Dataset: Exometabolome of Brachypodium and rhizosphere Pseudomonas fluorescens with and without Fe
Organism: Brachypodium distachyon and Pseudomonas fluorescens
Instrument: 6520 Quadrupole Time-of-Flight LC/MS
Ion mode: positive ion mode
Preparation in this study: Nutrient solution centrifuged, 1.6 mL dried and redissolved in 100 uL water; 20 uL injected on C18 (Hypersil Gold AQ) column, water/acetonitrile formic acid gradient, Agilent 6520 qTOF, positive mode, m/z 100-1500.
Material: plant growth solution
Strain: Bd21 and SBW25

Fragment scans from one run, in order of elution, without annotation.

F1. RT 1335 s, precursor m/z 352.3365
329.3195:21 312.0900:11 253.1441:11 208.0979:11 190.1187:11 159.0088:11 141.1064:19 139.1077:16 137.0559:11 101.0777:23 99.0603:19 93.0353:35 91.0562:11 80.9976:12 74.0465:11 73.0483:13 60.0302:11 59.0308:100

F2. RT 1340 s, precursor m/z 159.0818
127.0417:11 119.0834:12 107.0947:4 107.0509:82 99.0245:9 93.0359:12 91.0540:11 89.0809:6 89.0413:100 84.9583:12 77.0403:12 75.0262:38 60.9869:13 60.0292:12 59.0628:5 59.0308:83 56.9643:14

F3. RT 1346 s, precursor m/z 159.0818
129.0674:14 118.0768:13 95.0521:14 94.0349:12 86.0500:13 79.0231:13 77.0382:20 59.0633:5 59.0522:6 59.0310:100 57.0137:12 56.9625:13

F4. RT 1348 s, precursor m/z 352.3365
200.0579:8 159.1120:8 141.0192:8 120.0815:8 99.0605:8 93.0344:8 91.0515:8 87.0777:8 84.0818:8 77.0403:16 74.0510:8 73.0447:14 69.0682:8 69.0331:8 61.0094:24 60.0299:8 59.0309:100 57.0708:8

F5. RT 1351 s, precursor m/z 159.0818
159.0816:21 157.0957:10 147.9817:11 144.0427:5 133.0763:10 115.0548:10 109.0449:11 107.0511:35 99.8894:8 99.0512:10 90.0444:10 89.0830:5 89.0414:100 77.0438:10 65.0361:6 59.0308:65 56.9638:10 56.9404:7

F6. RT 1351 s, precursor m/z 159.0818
141.9050:15 93.0372:14 79.0555:14 77.0408:28 75.0233:13 71.0309:14 69.9374:10 61.0096:14 60.0290:14 59.9289:6 59.0652:7 59.0302:100 57.0138:14 56.9402:12 51.0249:14

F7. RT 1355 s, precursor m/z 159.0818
144.0911:8 119.0829:5 115.0519:8 111.0468:7 107.0515:23 91.0382:12 90.0433:36 89.0805:6 89.0408:100 77.0405:8 75.0250:8 69.0674:7 64.9755:8 61.0400:8 61.0100:22 59.0305:39 56.9641:22

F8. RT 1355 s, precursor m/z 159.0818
115.0542:7 95.0138:7 80.9983:4 79.0203:14 78.9846:7 77.0408:16 75.0948:5 62.9873:4 60.0292:7 59.0642:5 59.0308:100

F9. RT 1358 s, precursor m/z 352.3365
229.0712:8 174.1306:8 130.0792:8 99.0610:9 93.0361:9 75.0261:17 73.0460:34 67.0528:16 60.0300:16 59.0642:5 59.0317:100 55.0550:8

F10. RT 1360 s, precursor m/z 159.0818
146.0585:22 131.0452:17 123.9246:5 114.9651:6 106.0614:21 99.0231:14 93.0372:21 79.0199:21 77.0400:22 62.0092:21 61.0094:44 60.0532:21 59.0630:5 59.0300:100 57.9320:14 56.9646:20

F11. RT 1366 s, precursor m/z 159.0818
130.0618:6 95.0164:10 93.0361:27 91.0398:27 89.0929:7 89.0404:27 81.9974:27 77.0416:27 63.9425:27 61.0282:55 60.0661:5 60.0328:76 59.0302:100 56.9630:40 56.9406:27

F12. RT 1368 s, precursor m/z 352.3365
263.9028:9 241.1012:9 214.1638:9 189.1126:9 175.0620:9 173.0421:9 158.1022:9 137.0938:9 128.0507:9 119.0832:9 103.0517:9 99.0675:9 97.0640:9 77.0424:10 75.0272:20 73.0461:22 71.0471:9 59.0306:100

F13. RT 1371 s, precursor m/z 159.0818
143.0706:20 115.0531:19 89.0400:19 84.9579:20 79.0396:21 79.0186:13 77.0421:37 60.0326:20 59.0301:100 57.0524:19

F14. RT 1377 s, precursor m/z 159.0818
115.0517:23 108.0509:11 95.0512:11 76.0322:12 61.0519:8 61.0279:23 59.0630:6 59.0307:100 57.0144:22 55.9346:11

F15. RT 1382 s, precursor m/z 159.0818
111.0474:12 103.9353:7 89.0430:12 82.8897:5 77.0868:4 77.0409:92 75.0246:15 72.9368:13 71.9269:8 60.9901:12 59.0628:6 59.0306:100 56.9639:11

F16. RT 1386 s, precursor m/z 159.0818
145.0632:12 144.0893:15 144.0713:16 144.0553:12 133.0980:14 129.0676:13 128.0607:12 107.0503:30 99.0422:11 99.0251:19 93.0346:12 91.0560:15 90.0429:25 89.0412:100 77.0387:22 61.0093:14 59.0302:88 56.9647:15

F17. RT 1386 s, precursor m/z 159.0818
142.0402:12 128.0550:17 99.0350:23 89.0397:6 80.9970:8 77.0406:49 76.0259:17 75.0257:19 61.0266:18 61.0090:18 59.0643:9 59.0525:10 59.0312:100 58.0251:15 57.0143:10 55.9320:9 55.0173:17 50.0150:18

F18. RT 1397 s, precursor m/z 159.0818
131.0471:12 98.9723:10 95.0501:9 78.0416:12 77.0939:7 61.0275:12 60.0285:7 59.9929:13 59.9287:12 59.0633:5 59.0522:6 59.0305:100 53.0398:12

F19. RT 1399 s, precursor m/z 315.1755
266.8665:4 266.7820:93 259.8100:4 241.2026:24 227.2767:27 226.8165:8 215.9682:31 196.9640:93 187.0722:92 169.0540:100 123.0752:49 83.1189:6 83.0805:94 76.9893:4 76.9517:98 58.8946:5

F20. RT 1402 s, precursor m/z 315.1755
208.2501:7 189.8582:26 178.1438:9 168.0914:5 168.0542:49 123.0790:51 119.0824:45 94.0717:100 57.0320:48 54.0050:49

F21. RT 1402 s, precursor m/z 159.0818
147.0667:10 121.0609:11 120.0809:10 116.0470:11 107.0503:10 105.0308:6 90.0388:21 89.0803:4 89.0406:100 78.0400:11 75.0254:10 60.0299:22 59.0304:52 58.9411:8 56.9653:10

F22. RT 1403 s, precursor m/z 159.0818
99.0240:22 93.0346:7 79.0215:20 77.0412:19 70.9403:20 61.0271:40 59.0726:4 59.0308:100 58.9936:22 55.9972:11 51.9004:7

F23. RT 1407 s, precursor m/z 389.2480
389.2486:100 331.2075:27 322.6662:32 252.9000:11 241.2569:7 231.0394:4 230.0228:44 193.1205:17 126.0889:11 123.0817:44 120.0788:37 102.9958:19 89.0775:10 87.0419:44 81.0674:49 65.0380:44 59.0273:4 58.9944:43

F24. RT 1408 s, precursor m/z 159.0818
159.0794:27 149.9682:23 122.0712:28 107.1098:7 107.0517:90 105.0688:28 97.0348:7 96.9354:22 89.0932:4 89.0409:100 86.0715:4 84.0202:30 73.0096:11 69.9338:6 59.0625:5 59.0313:58 56.9652:29

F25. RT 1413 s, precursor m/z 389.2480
333.2512:7 333.1416:13 285.7773:16 249.0701:34 231.9947:8 223.8011:6 173.0256:51 160.9457:55 149.0203:32 127.9617:44 127.0748:49 123.1108:36 120.0785:71 109.0637:100 105.0328:54 94.8942:15 84.9592:51 57.0676:42

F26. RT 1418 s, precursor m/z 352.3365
273.1449:12 264.0661:11 226.0823:12 217.1922:12 169.0859:11 155.1021:12 155.0603:12 145.1011:22 127.0895:19 121.0639:20 99.0621:31 91.0631:16 83.0838:11 77.0412:27 75.0250:45 73.0459:100 61.0088:12 59.0296:59

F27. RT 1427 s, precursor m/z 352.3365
233.0046:8 187.0592:8 177.0676:8 155.0845:8 123.0781:7 99.0607:8 98.9736:8 97.0990:8 91.0066:6 77.0405:23 76.0302:7 75.0246:20 73.0460:20 70.0626:14 60.0291:8 59.0629:6 59.0306:100 55.0526:7

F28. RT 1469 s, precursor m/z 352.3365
275.1258:6 199.0022:6 135.0746:5 131.0830:5 105.0682:6 95.0476:6 79.0185:5 74.0473:5 73.0459:47 61.0265:7 61.0090:9 59.0630:5 59.0304:100 57.0696:5 56.9640:11 55.9336:5

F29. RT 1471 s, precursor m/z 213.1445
213.1430:93 179.1018:61 167.0706:94 154.9766:25 139.0024:62 136.8957:17 119.0477:25 113.9852:8 113.9687:10 113.9400:93 111.0305:5 111.0013:5 110.9741:97 95.0834:89 58.0047:26 56.9623:100 53.0688:10 53.0394:91

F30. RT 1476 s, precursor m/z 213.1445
207.0208:9 167.1345:10 167.0829:89 116.9279:88 114.1337:10 92.0553:76 79.0524:90 72.9357:90 71.9506:92 70.9558:54 69.0681:31 69.0474:8 69.0166:17 68.9849:100 67.0525:77 58.0668:89 51.9804:8 51.9405:89

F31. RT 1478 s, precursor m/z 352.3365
188.0782:4 185.0470:4 176.0607:7 137.0947:7 115.0574:6 97.0989:7 93.0691:7 91.0567:7 81.0675:7 78.0390:6 75.0259:7 73.0453:22 61.0100:24 60.0305:13 59.0632:5 59.0310:100 55.0522:6

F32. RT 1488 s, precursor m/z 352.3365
229.0350:10 219.1197:9 149.0607:10 146.0590:9 141.0321:9 133.0634:9 123.0411:9 98.9768:9 97.0246:9 93.0352:9 78.0401:9 77.0410:27 75.0248:12 73.0456:54 61.0259:11 61.0108:9 59.0308:100 57.0696:18

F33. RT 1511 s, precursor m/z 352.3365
181.0865:7 134.9984:4 133.0631:7 123.0773:7 109.1033:6 91.0565:12 77.0403:11 73.0468:18 67.0547:6 61.0103:6 59.0631:6 59.0308:100 56.9638:6

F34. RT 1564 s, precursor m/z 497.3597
455.3484:50 438.3367:54 437.3391:56 419.3273:70 401.3157:52 367.1660:52 365.2780:73 267.1729:100 233.1891:57 213.1602:53 213.0740:54 165.0876:85 147.1172:54 143.0830:51 123.0402:88 97.0611:50 95.0840:51 71.0473:64

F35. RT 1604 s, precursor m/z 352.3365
118.0659:10 107.0820:8 97.0442:9 95.0830:5 93.0354:11 79.0186:9 77.0398:16 75.0255:26 71.9507:8 62.9871:7 60.0306:20 59.0727:6 59.0310:100 57.0698:10

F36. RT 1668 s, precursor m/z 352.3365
275.1962:14 254.2414:14 251.0326:14 222.1534:14 181.0792:21 147.0425:13 143.1222:14 143.1035:14 125.0217:14 123.0795:48 101.0576:14 97.0988:16 91.0567:69 87.0608:29 77.0404:27 75.0263:16 73.0467:40 59.0299:100

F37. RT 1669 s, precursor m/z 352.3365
147.1147:8 123.0770:7 99.0771:8 99.0625:7 97.0630:8 93.0366:7 85.0450:8 84.9595:7 78.0409:13 77.0398:19 75.0268:7 73.0455:16 67.0556:7 61.0262:7 60.0343:7 59.0630:7 59.0313:100 57.0688:7

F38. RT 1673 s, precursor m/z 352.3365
255.0790:12 239.0888:12 237.1055:12 225.0701:12 197.1161:12 124.0436:12 121.0650:12 115.0916:18 111.0417:12 99.0620:26 99.0429:12 87.0618:22 77.0410:23 75.0258:24 73.0458:72 61.0257:14 61.0087:12 59.0305:100

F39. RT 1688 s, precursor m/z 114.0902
114.0883:100 100.1047:4 100.0747:47 96.0767:49 75.0531:4 74.9348:48 73.9343:41 69.0715:90 67.0897:11 67.0781:14 67.0553:92 57.9345:48 57.0657:4 57.0334:62 56.9413:48 56.0199:48 55.0522:70

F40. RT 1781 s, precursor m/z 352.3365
139.0743:10 131.0829:9 124.1180:9 123.0772:16 120.0888:9 114.0931:9 109.0655:10 93.0347:9 88.0737:9 83.0850:18 81.0719:19 74.0502:10 73.0463:42 69.0707:18 61.0091:9 60.0316:9 59.0302:100 55.0558:9

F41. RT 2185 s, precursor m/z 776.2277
504.1045:15 503.1035:14 447.1111:16 446.1159:40 445.1163:68 430.0832:10 429.0862:29 373.0962:50 372.1000:53 371.0988:100 357.0674:13 356.0686:23 355.0665:40 299.0756:13 297.0787:27 282.0514:9 281.0478:14 223.0623:24

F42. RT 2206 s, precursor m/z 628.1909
445.1179:9 431.0827:5 429.0861:18 374.0964:5 373.0978:12 372.0975:32 371.0979:68 357.0651:26 356.0680:38 355.0670:100 341.0138:9 297.0793:17 282.0472:5 281.0489:11 224.0595:11 223.0608:34 97.0648:4 73.0452:9

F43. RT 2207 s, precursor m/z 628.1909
357.0634:12 356.0673:21 355.0674:42 341.0158:30 282.0479:20 281.0479:51 269.9774:10 268.9758:50 267.9946:12 266.9966:43 223.0602:41 209.0304:10 207.0316:39 149.0426:12 147.0640:16 95.0832:10 91.0558:17 73.0457:100

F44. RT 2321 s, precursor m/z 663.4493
551.3249:12 497.2714:6 496.2650:40 495.2618:100 440.2025:9 439.1996:51 384.1400:6 383.1372:21 327.0733:9 124.9698:5 109.0998:5

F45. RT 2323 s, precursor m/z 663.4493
552.3277:11 551.3240:9 497.2682:10 496.2666:34 495.2612:100 440.2036:19 439.1994:74 383.1377:16 327.0735:10 57.0699:6

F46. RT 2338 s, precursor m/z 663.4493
551.3248:15 497.2631:7 496.2661:42 495.2625:100 441.2007:4 440.2002:21 439.1999:61 383.1380:34 251.0423:7 124.9711:7 97.0658:7 57.0691:17

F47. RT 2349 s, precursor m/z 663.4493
551.3209:19 497.2673:14 496.2645:43 495.2618:100 440.2014:27 439.2000:84 383.1370:15 379.1630:4 327.0748:16 282.0894:4 261.1786:4 149.0938:4 124.9719:5 123.0785:4 95.0847:4 57.0695:9

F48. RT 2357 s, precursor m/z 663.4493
552.3301:5 551.3303:4 496.2643:36 495.2621:100 440.2026:10 439.1995:41 383.1389:13 137.1295:5

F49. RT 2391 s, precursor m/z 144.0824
107.0920:6 107.0495:57 99.0688:6 99.0270:52 93.0804:7 93.0671:9 93.0418:52 77.0369:59 75.0619:5 75.0248:100 74.0408:49 62.9886:17 60.8877:5 58.0272:55 56.0397:10 51.0205:8
